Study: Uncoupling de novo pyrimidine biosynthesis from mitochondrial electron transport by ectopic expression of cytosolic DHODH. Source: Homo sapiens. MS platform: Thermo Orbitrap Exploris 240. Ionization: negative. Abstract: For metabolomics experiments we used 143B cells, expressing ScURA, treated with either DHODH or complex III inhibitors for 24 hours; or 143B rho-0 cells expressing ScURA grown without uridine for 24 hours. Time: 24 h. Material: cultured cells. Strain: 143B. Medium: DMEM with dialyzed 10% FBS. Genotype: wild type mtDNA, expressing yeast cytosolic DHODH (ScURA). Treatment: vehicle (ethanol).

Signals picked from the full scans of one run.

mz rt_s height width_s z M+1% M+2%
85.030 942 1.8e5 67 - - -
271.228 942 1.0e5 6 - - -
460.830 942 1.0e5 10 - - -
380.851 943 4.6e5 22 - - -
60.996 943 4.5e5 11 - - -
340.858 944 2.3e5 37 - - -
89.043 946 1.4e5 9 - - -
220.887 947 1.1e5 5 - - -
234.895 948 2.0e5 50 - - -
460.830 949 1.9e5 9 - - -
117.019 949 1.6e5 12 - - -
185.118 950 2.0e5 81 - - -
274.887 951 4.7e5 27 - - -
185.112 951 1.1e5 8 - - -
630.786 951 1.9e5 11 - - -
396.825 951 1.3e5 25 - - -
674.750 952 2.7e5 6 - - -
252.905 952 2.1e5 33 - - -
478.840 952 1.9e5 31 - - -
224.166 952 1.2e5 4 - - -
156.946 953 1.3e6 43 - - -
236.931 953 8.4e5 79 - - -
432.840 953 4.2e5 19 - - -
102.056 953 1.4e5 46 - - -
143.071 954 1.3e5 11 - - -
101.061 955 1.5e6 87 - - -
68.014 956 2.1e5 10 - - -
93.001 956 1.5e5 18 - - -
416.866 957 6.4e5 28 - - -
438.848 957 4.0e5 29 - - -
248.887 957 1.5e5 9 - - -
427.857 957 1.4e5 9 - - -
560.786 957 1.4e5 6 - - -
269.249 958 1.4e5 14 - - -
424.853 958 1.2e5 9 - - -
394.884 959 8.7e5 101 - - -
218.921 959 3.6e5 26 - - -
88.040 959 1.3e5 7 - - -
636.794 960 2.4e5 24 - - -
89.043 960 1.8e5 16 - - -
592.830 961 4.5e5 35 - - -
454.822 961 3.0e5 25 - - -
96.009 962 1.3e5 6 - - -
652.768 963 2.5e5 25 - - -
249.885 963 2.4e5 88 - - -
586.823 963 1.9e5 25 - - -
156.946 964 1.5e6 13 - - -
410.858 964 4.8e5 24 - - -
84.009 967 1.9e5 39 - - -
109.041 968 4.6e5 3 - - -
106.041 968 4.6e5 4 - - -
184.961 968 2.1e5 18 - - -
388.876 968 1.9e5 47 - - -
548.854 968 1.5e5 8 - - -
94.992 969 2.1e5 46 - - -
128.997 969 1.9e5 45 - - -
143.071 969 1.9e5 31 - - -
614.812 970 3.2e5 25 - - -
61.000 971 5.9e5 8 - - -
156.946 972 1.5e6 21 - - -
226.864 972 3.6e5 4 - - -
87.045 972 2.8e5 7 - - -
281.161 972 2.0e5 27 - - -
117.019 973 2.4e5 18 - - -
176.961 974 3.0e5 49 - - -
213.186 975 1.6e5 8 - - -
226.862 976 4.0e5 40 - - -
97.041 976 1.2e5 7 - - -
293.176 976 1.0e5 7 - - -
256.918 977 1.7e5 26 - - -
96.009 977 9.2e4 9 - - -
90.971 978 2.4e5 17 - - -
570.848 979 6.7e5 54 - - -
548.866 980 9.4e5 67 - - -
157.123 981 2.2e5 37 - - -
269.249 981 1.6e5 11 - - -
60.999 982 4.9e5 12 - - -
658.830 982 2.0e5 10 - - -
116.929 982 3.4e5 9 - - -
84.009 982 1.9e5 10 - - -
432.831 982 1.3e5 15 - - -
388.867 982 1.0e5 5 - - -
351.923 983 1.7e5 16 - - -
60.987 984 4.9e5 10 - - -
60.981 984 2.0e5 23 - - -
410.849 984 1.6e5 18 - - -
61.000 985 5.8e5 4 - - -
239.140 985 4.6e5 5 - - -
213.186 985 1.3e5 7 - - -
61.999 985 1.3e5 7 - - -
91.022 986 7.3e5 85 - - -
191.020 986 4.1e5 36 - - -
87.009 986 2.3e5 16 - - -
570.836 986 1.5e5 9 - - -
586.823 986 1.4e5 9 - - -
226.864 988 3.3e5 15 - - -
432.840 988 1.8e5 6 - - -
406.840 988 1.4e5 16 - - -
248.887 989 1.8e5 24 - - -
254.929 989 9.9e4 6 - - -
